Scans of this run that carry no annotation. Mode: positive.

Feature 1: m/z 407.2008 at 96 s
Tall (>20%): m/z 144.1004,244.1171,246.0971,262.1275
Medium (5-20%): m/z 96.0513,119.0388,128.0694,130.0784,175.1241,196.0940,217.1343,230.1109,235.9507,248.1138,263.1384,335.1580,337.2029,357.2302

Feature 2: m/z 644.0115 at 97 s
Tall (>20%): m/z 602.0201,644.0125
Medium (5-20%): m/z 105.9841,164.9777,260.0629,395.0125,455.9879,501.8019,518.0037,520.0085,521.9944,540.0083,562.0378,582.0168,603.0320,604.0149,619.9554,640.9867

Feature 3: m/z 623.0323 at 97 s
Tall (>20%): m/z 393.9710,475.9929,477.9893,540.0064,558.0173,623.0330
Medium (5-20%): m/z 331.9544,351.9590,413.9772,415.9735,455.9885,457.9818,541.0104
Short (<5%): m/z 287.9486,289.9444,353.9564,478.9865,559.0188

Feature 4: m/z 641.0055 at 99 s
Tall (>20%): m/z 602.0207
Medium (5-20%): m/z 582.0221,603.0254,641.0027
Short (<5%): m/z 116.0703,183.0613,398.9824,426.2312,455.9883,480.0042,510.8399,539.9976,558.9753,562.0214,583.0187,616.2693,630.9944,635.9880

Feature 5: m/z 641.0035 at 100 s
Tall (>20%): m/z 602.0233
Medium (5-20%): m/z 398.1551,562.0142,582.0137,603.0217,640.9979
Short (<5%): m/z 186.1174,267.0956,293.0822,308.1443,331.1098,374.1999,399.1612,477.9857,498.9915,517.9964,601.9272,622.0367

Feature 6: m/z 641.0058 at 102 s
Tall (>20%): m/z 602.0256,603.0189
Medium (5-20%): m/z 518.0151,540.0038,542.0101,582.0289,583.0249,622.0234,641.0027
Short (<5%): m/z 337.2032,395.1928,455.9708,538.0095,562.0069,578.6680,604.0195,637.9747,638.3145

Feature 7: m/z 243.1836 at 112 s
Tall (>20%): m/z 102.0918,123.1195
Medium (5-20%): m/z 95.0811,124.1193,128.1055,152.0196,165.0924,181.1039,184.1725,202.1011,215.0217,223.0031,227.0668,232.0870
Short (<5%): m/z 142.0802,189.1357,193.0000,221.0686

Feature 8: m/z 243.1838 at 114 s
Tall (>20%): m/z 102.0937,123.1191
Medium (5-20%): m/z 103.0956,110.0758,125.0652,129.1057,164.1244,181.1561,185.1851,227.0704
Short (<5%): m/z 128.0798,155.0830,156.0770,175.0381,178.0626,192.0284,200.9924,228.0765

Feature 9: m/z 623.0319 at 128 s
Tall (>20%): m/z 393.9709,477.9894,540.0052,558.0156,623.0325
Medium (5-20%): m/z 289.9439,331.9540,351.9599,413.9759,415.9708,455.9872,457.9846,475.9927,541.0082
Short (<5%): m/z 291.9393,353.9543,478.9887,559.0193

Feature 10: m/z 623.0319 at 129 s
Tall (>20%): m/z 393.9706,455.9878,475.9935,477.9897,540.0062,558.0168,623.0321
Medium (5-20%): m/z 289.9437,331.9533,351.9601,353.9590,413.9772,415.9722,457.9827,541.0081
Short (<5%): m/z 290.9281,329.9582,478.9878

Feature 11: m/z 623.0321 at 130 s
Tall (>20%): m/z 393.9692,455.9873,475.9937,477.9899,540.0066,558.0174,623.0323
Medium (5-20%): m/z 289.9425,290.9273,331.9546,351.9599,353.9553,413.9771,415.9722,457.9837,478.9861,541.0097
Short (<5%): m/z 395.9651

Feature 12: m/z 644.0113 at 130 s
Tall (>20%): m/z 602.0247,644.0192
Medium (5-20%): m/z 120.0146,188.9782,228.1115,283.9621,414.9745,415.9998,538.0148,540.0045,563.0389,565.3176,578.2059,582.0137,603.0274,637.9981
Short (<5%): m/z 143.1269,604.0282

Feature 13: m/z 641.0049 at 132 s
Tall (>20%): m/z 602.0209
Medium (5-20%): m/z 199.1820,213.1292,237.1220,321.1584,360.1429,431.6618,455.9989,471.0574,518.0022,540.0126,582.0267,587.2471,601.9371,603.0094,604.0283,622.0298,641.0072

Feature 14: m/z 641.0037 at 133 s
Tall (>20%): m/z 602.0260
Medium (5-20%): m/z 582.0065,601.9443,603.0103
Short (<5%): m/z 125.9894,156.0774,167.9994,170.0446,314.1910,353.9403,478.2532,485.1469,538.0013,540.0049,562.0140,603.0815,637.9651,639.2919

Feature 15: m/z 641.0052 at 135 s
Tall (>20%): m/z 602.0225,641.0075
Medium (5-20%): m/z 116.0743,169.1320,283.1074,427.1108,438.0760,540.0072,555.1450,562.0042,582.0139,603.0255,604.0467,619.9927
Short (<5%): m/z 147.9498,311.1768,377.1326,509.7240

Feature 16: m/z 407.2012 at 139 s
Tall (>20%): m/z 130.0865,248.1130
Medium (5-20%): m/z 98.0248,113.0028,120.0855,124.0416,129.0571,131.0924,136.0684,144.0689,185.1058,230.1002,244.1180,249.1168,262.1260,282.1215,323.1931,359.2435

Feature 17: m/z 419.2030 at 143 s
Tall (>20%): m/z 133.0495,258.1333,276.1461
Medium (5-20%): m/z 98.0924,128.0711,134.0544,136.0322,140.0704,141.0669,144.0991,209.1259,216.1237,218.0785,230.1350,247.1003,258.0862,277.1469,401.1515

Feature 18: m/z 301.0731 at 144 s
Tall (>20%): m/z 143.1170,144.1013
Medium (5-20%): m/z 97.0784,98.0991,105.0722,110.0741,130.1125,141.1070,146.0546,156.0751,159.0943,171.1138,188.0701,191.1220,241.0719,243.0577,247.0942,248.9512

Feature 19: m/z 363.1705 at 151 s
Tall (>20%): m/z 98.0636,116.0731,130.0519,174.0768,186.0774,188.0869,204.0882,205.0917,305.1568
Medium (5-20%): m/z 120.0849,128.1108,132.1044,176.0952,213.1194,222.0789,254.1153,301.0679,361.2219

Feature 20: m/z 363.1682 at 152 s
Tall (>20%): m/z 305.1570,363.1636
Medium (5-20%): m/z 116.0708,176.0940,186.0795,204.0884
Short (<5%): m/z 110.0734,120.0845,128.1067,136.0823,150.0551,152.0833,172.0888,206.0999,214.0699,248.1078,263.1315,306.1602

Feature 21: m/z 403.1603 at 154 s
Tall (>20%): m/z 220.0970
Medium (5-20%): m/z 144.1043,209.1276,221.1014,224.0540
Short (<5%): m/z 96.0459,129.1029,143.1204,166.0551,178.0494,185.1051,196.0629,202.1105,211.1558,213.0692,228.1301,258.0868,383.1539

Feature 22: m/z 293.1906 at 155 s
Tall (>20%): m/z 102.0936,123.1180,202.1083
Medium (5-20%): m/z 136.0777,145.0518,193.1385,203.1124
Short (<5%): m/z 95.0884,99.0472,103.0974,124.1228,128.1078,140.1442,146.0537,158.0934,162.0740,228.1239,229.1273

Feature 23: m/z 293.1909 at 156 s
Tall (>20%): m/z 102.0933,145.0506,202.1077
Medium (5-20%): m/z 123.1174,203.1106,228.1221
Short (<5%): m/z 95.0873,99.0410,103.0974,110.0754,124.1214,128.1066,136.0755,146.0560,184.0970,193.1359,251.1499,284.1793

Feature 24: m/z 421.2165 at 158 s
Tall (>20%): m/z 133.0508,144.1027,262.1295,276.1451
Medium (5-20%): m/z 98.0991,110.0718,136.0763,159.0870,173.1322,175.0544,180.0726,209.1358,216.1231,244.1196,247.1064,258.1365,263.1356,277.1461

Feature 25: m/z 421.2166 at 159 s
Tall (>20%): m/z 133.0509,144.1028,262.1289,276.1443,363.1623
Medium (5-20%): m/z 98.0992,119.0358,120.0799,136.0761,145.1034,149.0754,190.0683,209.1305,224.0525,244.1211,258.1299,263.1339,293.1125

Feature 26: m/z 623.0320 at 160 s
Tall (>20%): m/z 393.9702,455.9869,475.9933,477.9892,540.0064,558.0165,623.0325
Medium (5-20%): m/z 269.9387,289.9440,331.9539,351.9615,395.9677,413.9754,415.9729,457.9855,541.0079
Short (<5%): m/z 291.9385,353.9563

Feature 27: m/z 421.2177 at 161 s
Tall (>20%): m/z 133.0508,144.1025,258.1348,262.1298,276.1444
Medium (5-20%): m/z 98.0978,136.0781,161.0468,224.0563,244.1181,263.1338,277.1449,363.1629
Short (<5%): m/z 119.0353,134.0546,145.1062,264.1348,421.2167

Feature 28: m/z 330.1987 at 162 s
Tall (>20%): m/z 110.0733,116.0696,116.1081,136.0783,166.0639,171.1519,173.1312,185.1654,186.1107,199.1439,213.1255,220.1065,233.1378,237.1346,261.1367,279.1450
Medium (5-20%): m/z 223.1569,251.1535

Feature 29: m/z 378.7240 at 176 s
Tall (>20%): m/z 110.0731,213.1234,233.1414,237.1346,261.1342,279.1445,350.2203,376.1982
Medium (5-20%): m/z 116.0760,120.0838,166.0623,205.0592,214.1287,233.1707,262.1319,334.1885,377.1755,377.2060

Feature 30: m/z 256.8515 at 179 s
Tall (>20%): m/z 102.0933,123.1151,202.1071
Medium (5-20%): m/z 95.0637,99.0447,116.1072,124.1186,131.0039,143.0985,145.0522,159.1133,162.0737,184.1728,193.1365,199.0921,215.1329,228.1147,240.0432

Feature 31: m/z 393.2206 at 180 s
Tall (>20%): m/z 114.0933,120.0799,136.0761,166.0545,192.0648,198.1156,216.1213,218.0449,273.1772
Medium (5-20%): m/z 110.0671,138.0920,149.0222,165.0668,166.0892,178.0497,183.1133,200.0749,235.0715

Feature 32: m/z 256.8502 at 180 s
Tall (>20%): m/z 102.0939,123.1187,145.0501,202.1085
Medium (5-20%): m/z 95.0888,124.1186,162.0766,186.1000
Short (<5%): m/z 101.0518,110.0713,120.0545,120.0799,143.1006,158.1240,175.1207,238.1483,240.0362,245.1568

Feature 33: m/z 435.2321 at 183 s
Tall (>20%): m/z 133.0508,276.1444
Medium (5-20%): m/z 98.0978,134.0522,144.1021,202.1084,258.1342,277.1479
Short (<5%): m/z 102.0923,115.0390,123.1195,145.0536,161.0383,201.1237,230.1415,234.1147,245.1481,257.1876

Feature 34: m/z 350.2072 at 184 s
Tall (>20%): m/z 202.1074,216.1223
Medium (5-20%): m/z 102.0941,123.1185,140.1448,143.0941,145.0506,159.0672,203.1109,228.1238,245.1492,278.1065,324.2185
Short (<5%): m/z 99.0472,222.0396,243.1473,246.1506,341.2416

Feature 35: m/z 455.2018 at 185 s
Tall (>20%): m/z 132.0816,178.0872,278.1026,296.1121
Medium (5-20%): m/z 120.0832,133.0850,179.0899,200.1401,250.1070,291.1716,297.1158
Short (<5%): m/z 105.0715,119.0363,130.0670,144.1033,228.1363,279.1047,455.2038

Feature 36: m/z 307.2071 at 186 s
Tall (>20%): m/z 116.1077,123.1187,159.0663,202.1087,216.1229
Medium (5-20%): m/z 95.0871,99.0465,102.0912,115.0393,126.0532,145.0483,176.0977,200.1453,203.1083,217.1232,228.1263,242.1432,246.1376

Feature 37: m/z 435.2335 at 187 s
Tall (>20%): m/z 133.0504,258.1350,276.1440
Medium (5-20%): m/z 98.0985,144.1018,161.0471,202.1090,277.1482
Short (<5%): m/z 110.0725,115.0373,120.0800,132.0637,134.0547,145.1075,201.1240,230.1404,257.1870,259.1366

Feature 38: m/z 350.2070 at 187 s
Tall (>20%): m/z 123.1177,145.0508,202.1081,216.1218
Medium (5-20%): m/z 102.0952,120.0842,143.0955,157.1358,159.0665,203.1096,217.1254,228.1257,237.1223,243.1478,245.1478,324.2140
Short (<5%): m/z 284.1823,341.2465

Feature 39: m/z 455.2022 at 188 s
Tall (>20%): m/z 132.0822,178.0868,296.1136
Medium (5-20%): m/z 120.0824,133.0849,179.0899,200.1391,250.1075,278.1033,297.1158
Short (<5%): m/z 98.0982,119.0363,129.1017,130.0670,168.0634,201.1235,291.1655,298.1212

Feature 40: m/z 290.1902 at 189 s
Tall (>20%): m/z 145.0514,202.1078
Medium (5-20%): m/z 102.0924,123.1188,203.1125,216.1189,228.1307,245.1576,284.1840
Short (<5%): m/z 110.0989,126.0592,139.0874,140.1428,144.0645,185.1031,188.1033,202.0703,204.1167

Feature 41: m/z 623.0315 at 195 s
Tall (>20%): m/z 475.9931,477.9889,540.0063,558.0182,623.0328
Medium (5-20%): m/z 289.9424,331.9537,351.9603,353.9573,393.9715,413.9767,415.9724,455.9868,457.9825,541.0106
Short (<5%): m/z 287.9478,395.9664,478.9871

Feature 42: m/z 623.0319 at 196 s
Tall (>20%): m/z 393.9701,475.9935,477.9896,540.0064,558.0166,623.0325
Medium (5-20%): m/z 289.9445,331.9531,351.9592,413.9771,415.9720,455.9882,457.9841,478.9888,541.0093
Short (<5%): m/z 291.9379,353.9547,395.9663

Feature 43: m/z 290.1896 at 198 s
Tall (>20%): m/z 102.0950,123.1176,145.0519,202.1083
Medium (5-20%): m/z 124.1250,143.1088,203.1129,228.1215,245.1465,284.1839
Short (<5%): m/z 128.1060,130.0612,146.0527,162.0733,184.0935,202.0727,216.1355,243.1433

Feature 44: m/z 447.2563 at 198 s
Tall (>20%): m/z 429.2435,447.2548
Medium (5-20%): m/z 231.0828,389.2520,411.2344
Short (<5%): m/z 97.0685,110.0713,114.0962,165.0473,175.0849,183.1520,197.1316,217.1044,232.0808,275.1115,371.2384,412.2354,430.2511

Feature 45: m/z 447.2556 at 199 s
Tall (>20%): m/z 231.0844,429.2422,447.2542
Medium (5-20%): m/z 217.1011,275.1104,389.2560,430.2457
Short (<5%): m/z 95.0647,112.0767,174.0750,184.0337,188.0686,192.0787,229.0656,232.0882,411.2391,412.2507,445.2332

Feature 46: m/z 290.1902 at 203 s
Tall (>20%): m/z 102.0935,123.1190,145.0498,202.1105
Medium (5-20%): m/z 99.0468,108.0941,138.0973,146.1055,186.1094,200.0578,203.1072,210.1430,228.1241,245.1474,253.1713,284.1834
Short (<5%): m/z 113.0677,124.1224

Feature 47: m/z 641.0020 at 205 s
Tall (>20%): m/z 602.0268
Medium (5-20%): m/z 116.0680,128.0750,191.1367,213.1250,288.1297,310.1743,321.1303,381.2231,389.1095,455.9900,538.0010,540.0062,582.0089,586.7866,603.0203,604.0387,639.2999

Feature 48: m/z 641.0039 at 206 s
Tall (>20%): m/z 602.0205
Medium (5-20%): m/z 97.0271,159.0948,179.0534,181.1051,205.1215,213.1282,262.1250,267.0919,298.1366,306.1446,311.0922,317.1453,384.2240,526.2230,603.0307,610.2829,641.0026

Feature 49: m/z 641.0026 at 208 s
Tall (>20%): m/z 602.0187,603.0184
Medium (5-20%): m/z 97.0300,115.0905,186.1077,198.1233,198.1790,225.1042,293.1363,328.2242,345.2328,462.2067,470.1689,518.0052,540.0034,541.4033,639.4451,640.9958

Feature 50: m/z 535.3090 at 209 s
Tall (>20%): m/z 319.1338,535.3083
Medium (5-20%): m/z 185.0944,201.1232,373.2562,499.2792,517.2943
Short (<5%): m/z 116.0765,131.0679,171.0213,185.1682,205.0986,234.1133,254.1477,271.1340,310.1717,320.1312,363.1442

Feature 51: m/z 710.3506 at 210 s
Tall (>20%): m/z 220.0978,248.0905,385.1495,386.1492,498.2339
Medium (5-20%): m/z 120.0851,187.1435,211.1423,213.1229,214.1264,216.1227,221.1024,249.0986,357.1551,387.1530,499.2331,602.0159,710.3590

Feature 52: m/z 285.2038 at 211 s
Tall (>20%): m/z 184.1337,202.1084,216.1057,285.2021
Medium (5-20%): m/z 145.0495
Short (<5%): m/z 99.0282,102.0927,105.0717,107.0866,114.0366,123.1170,126.0589,127.0430,138.1292,159.0843,203.1157,217.1090,228.1264

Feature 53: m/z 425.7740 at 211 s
Tall (>20%): m/z 123.1187,202.1073
Medium (5-20%): m/z 145.0518,184.0900,184.1402,185.0992,196.0264,199.1180,201.1258,284.1876,284.6873,285.1910,295.1119,307.1099,324.2161,346.1427,367.2536,425.7757

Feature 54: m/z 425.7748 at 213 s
Tall (>20%): m/z 123.1165,202.1090,285.1870
Medium (5-20%): m/z 110.0714,145.0525,185.0962,186.1076,203.1108,228.1458,245.1479,266.1008,284.1884,295.1106,324.2172,327.2293,367.2634,384.7379,425.7784

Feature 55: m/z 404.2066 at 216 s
Tall (>20%): m/z 220.0993,248.0931,385.1507
Medium (5-20%): m/z 116.0735,160.0746,162.0945,190.0634,202.1056,208.0755,213.0835,221.0997,246.0910,247.1156,249.1019,272.0977,303.1009,337.2063,402.1681

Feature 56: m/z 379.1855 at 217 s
Tall (>20%): m/z 220.0976,234.1116
Medium (5-20%): m/z 166.0521,178.0505,221.1021,235.1173
Short (<5%): m/z 120.0829,123.1182,170.0583,192.0672,202.1054,204.0652,221.0574,230.0870,232.0579,248.0928,250.0754,337.2052

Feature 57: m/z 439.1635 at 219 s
Tall (>20%): m/z 239.0597,257.0687,275.0801
Medium (5-20%): m/z 202.1052,231.0906,276.0807
Short (<5%): m/z 110.0725,120.0828,183.0336,216.1180,221.0471,228.1248,258.0738,280.0831,284.1880,293.0883,298.0955,439.1686

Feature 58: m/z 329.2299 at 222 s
Tall (>20%): m/z 329.2308
Medium (5-20%): m/z 145.0518,172.0975,184.1706,202.1081
Short (<5%): m/z 102.0304,123.1159,129.0508,140.1426,154.1257,159.0703,166.1665,169.1024,203.1107,216.1240,228.1236,245.1474,324.2292

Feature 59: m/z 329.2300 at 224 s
Tall (>20%): m/z 145.0524,202.1066,329.2297
Medium (5-20%): m/z 99.0501,108.0933,110.1064,123.1193,129.0655,140.1423,155.1284,184.1688,191.1095,192.0179,203.1204,216.1268,227.1420,245.1500,286.1740

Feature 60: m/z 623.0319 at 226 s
Tall (>20%): m/z 393.9697,455.9870,475.9934,477.9897,540.0060,558.0159,623.0328
Medium (5-20%): m/z 289.9435,329.9575,331.9544,351.9604,413.9761,415.9720,457.9844,541.0078
Short (<5%): m/z 353.9551,373.9660,478.9850

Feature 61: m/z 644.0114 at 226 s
Tall (>20%): m/z 602.0198,644.0098
Medium (5-20%): m/z 148.0010,213.1220,215.1136,263.1353,272.1315,311.0024,415.9719,500.0108,517.9993,521.9872,539.9995,562.0068,582.0301,601.9644,637.9955,639.9885

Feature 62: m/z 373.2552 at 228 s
Tall (>20%): m/z 202.1080,373.2556
Medium (5-20%): m/z 109.0634,124.1101,126.0226,145.0464,173.0705,186.1066,197.1343,205.0036,213.0655,225.0954,247.9307,258.1729,268.1057,270.9929,285.0566,331.9542

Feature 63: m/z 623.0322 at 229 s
Tall (>20%): m/z 393.9716,475.9929,477.9887,540.0059,558.0166,623.0316
Medium (5-20%): m/z 287.9474,289.9420,331.9536,351.9604,413.9776,415.9714,455.9885,457.9793,541.0107
Short (<5%): m/z 353.9541,373.9635,559.0179

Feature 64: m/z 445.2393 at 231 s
Tall (>20%): m/z 231.0847,445.2382
Medium (5-20%): m/z 102.0920,120.0819,123.1201,186.1017,202.1063,217.0993,221.0735,232.0912,251.0791,387.2332,427.2238,429.2143,430.2188
Short (<5%): m/z 207.0556,271.1702,443.2183

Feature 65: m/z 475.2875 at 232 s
Tall (>20%): m/z 275.1090,457.2768,458.2824,475.2888
Medium (5-20%): m/z 261.1294,276.1144
Short (<5%): m/z 132.0960,154.0561,216.0993,217.1017,240.9774,257.0761,277.1215,278.9059,301.0778,306.1289,399.2715,429.1769

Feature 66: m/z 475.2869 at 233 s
Tall (>20%): m/z 261.1293,275.1088,457.2782,475.2881
Medium (5-20%): m/z 276.1183,458.2857
Short (<5%): m/z 135.1172,174.1267,179.0345,232.1207,263.1534,315.0730,417.2869,439.2046,439.2821,455.2656,457.2293,473.2737

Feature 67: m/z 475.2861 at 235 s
Tall (>20%): m/z 275.1109,457.2764,475.2889
Medium (5-20%): m/z 261.1299,276.1166,439.2697,458.2807
Short (<5%): m/z 186.1124,202.1094,217.1095,277.1178,337.2107,381.2608,399.2661,417.2783,440.2682,457.2041,459.2820

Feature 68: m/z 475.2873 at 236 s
Tall (>20%): m/z 275.1096,439.2651,457.2763,475.2871
Medium (5-20%): m/z 276.1139,417.2850,458.2803
Short (<5%): m/z 217.1059,277.1153,381.2544,383.2054,399.2708,440.2712,459.2851

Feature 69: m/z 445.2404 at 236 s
Tall (>20%): m/z 202.1063,231.0811,240.1586,445.2405
Medium (5-20%): m/z 112.0754,145.0169,145.0532,146.0193,216.1184,387.2363,427.2307
Short (<5%): m/z 151.0673,237.0280,245.0679,305.0653,352.1190,353.1259,428.2377

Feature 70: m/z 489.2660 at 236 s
Tall (>20%): m/z 275.1104,471.2556,489.2673
Medium (5-20%): m/z 202.0872,231.1107,261.1561,276.1136,291.0734,431.2583,472.2665
Short (<5%): m/z 110.0719,151.1081,198.0736,206.1163,213.1290,261.1236,331.2226,453.2519

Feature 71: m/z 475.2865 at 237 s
Tall (>20%): m/z 275.1113,457.2771,475.2870
Medium (5-20%): m/z 261.1312,276.1140,417.2775,439.2649,458.2820
Short (<5%): m/z 217.1061,227.1450,277.1183,383.2110,399.2688,400.2769,401.2738,439.2104,440.2708,459.2894

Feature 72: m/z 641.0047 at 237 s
Tall (>20%): m/z 602.0239,641.0036
Medium (5-20%): m/z 137.0803,186.1045,195.1063,214.1176,215.1334,263.0926,281.1387,345.1908,393.9637,423.9768,455.9954,550.3159,603.0284,604.0140,622.0391,623.2601

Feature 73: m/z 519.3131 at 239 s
Tall (>20%): m/z 319.1357,501.3043,519.3139
Medium (5-20%): m/z 261.1288,320.1379,483.2913,502.3047
Short (<5%): m/z 115.0436,234.1102,258.1638,321.1454,427.2278,443.2954,461.2928,484.2957,485.3017,501.2454,503.3047

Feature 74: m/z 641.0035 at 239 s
Tall (>20%): m/z 602.0218
Medium (5-20%): m/z 173.0793,213.1225,228.0989,234.9415,263.1318,327.1553,385.1815,435.9738,457.9760,509.2253,517.9975,603.0197,604.0517,622.0330,638.2717,639.2695,640.9995

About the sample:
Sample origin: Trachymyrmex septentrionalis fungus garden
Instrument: maXis
Extract: dichloromethane:methanol 2:1
Material: fungus garden
Method: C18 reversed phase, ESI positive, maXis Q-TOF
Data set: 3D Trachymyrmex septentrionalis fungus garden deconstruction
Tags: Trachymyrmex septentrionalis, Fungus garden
